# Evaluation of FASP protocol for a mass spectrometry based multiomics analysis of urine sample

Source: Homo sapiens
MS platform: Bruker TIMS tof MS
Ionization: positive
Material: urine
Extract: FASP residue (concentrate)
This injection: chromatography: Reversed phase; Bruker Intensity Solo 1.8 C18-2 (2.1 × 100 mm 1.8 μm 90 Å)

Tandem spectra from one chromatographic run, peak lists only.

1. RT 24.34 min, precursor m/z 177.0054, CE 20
  {52.8367, 817}
  {59.9723, 817}
  {63.8827, 817}
  {98.7386, 999}
  {122.6830, 817}

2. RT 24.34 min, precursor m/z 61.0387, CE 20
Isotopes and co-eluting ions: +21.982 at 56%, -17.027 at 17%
  {60.9857, 999}
  {61.5231, 141}

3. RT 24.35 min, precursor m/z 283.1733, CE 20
  {45.0324, 655}
  {46.0358, 844}
  {57.0748, 999}
  {76.9936, 155}
  {136.9060, 155}
  {156.2044, 155}

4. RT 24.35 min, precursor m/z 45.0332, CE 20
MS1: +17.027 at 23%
  {42.9939, 999}

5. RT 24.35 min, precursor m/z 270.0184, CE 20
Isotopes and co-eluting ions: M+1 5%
  {53.0370, 768}
  {61.0387, 599}
  {73.0270, 999}
  {130.9782, 415}
  {150.9338, 722}
  {151.9202, 584}
  {177.0031, 661}
  {182.9253, 138}
  {210.0040, 569}
  {254.2422, 768}

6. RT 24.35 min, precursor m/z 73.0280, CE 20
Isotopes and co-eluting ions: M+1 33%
  {57.9343, 999}

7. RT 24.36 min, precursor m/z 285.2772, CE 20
  {43.0547, 999}
  {57.0690, 431}
  {85.9797, 155}
  {239.1454, 620}

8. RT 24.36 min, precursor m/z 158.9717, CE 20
  {55.9312, 999}
  {56.9417, 577}
  {80.5759, 127}
  {102.5001, 127}
  {125.0761, 141}
  {153.4041, 127}

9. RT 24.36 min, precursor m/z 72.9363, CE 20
  {55.9337, 999}
  {67.1881, 145}

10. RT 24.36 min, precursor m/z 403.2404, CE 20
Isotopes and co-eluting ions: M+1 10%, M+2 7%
  {115.8724, 68}
  {199.8997, 68}
  {231.7565, 68}
  {306.0482, 212}
  {338.8468, 250}
  {341.8587, 265}
  {403.2419, 999}

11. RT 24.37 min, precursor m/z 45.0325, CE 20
  {44.0123, 999}

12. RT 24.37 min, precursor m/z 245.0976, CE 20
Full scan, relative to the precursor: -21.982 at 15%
  {54.1018, 999}
  {58.9156, 152}
  {60.1672, 152}
  {94.1987, 152}
  {160.3529, 152}
  {199.4200, 152}
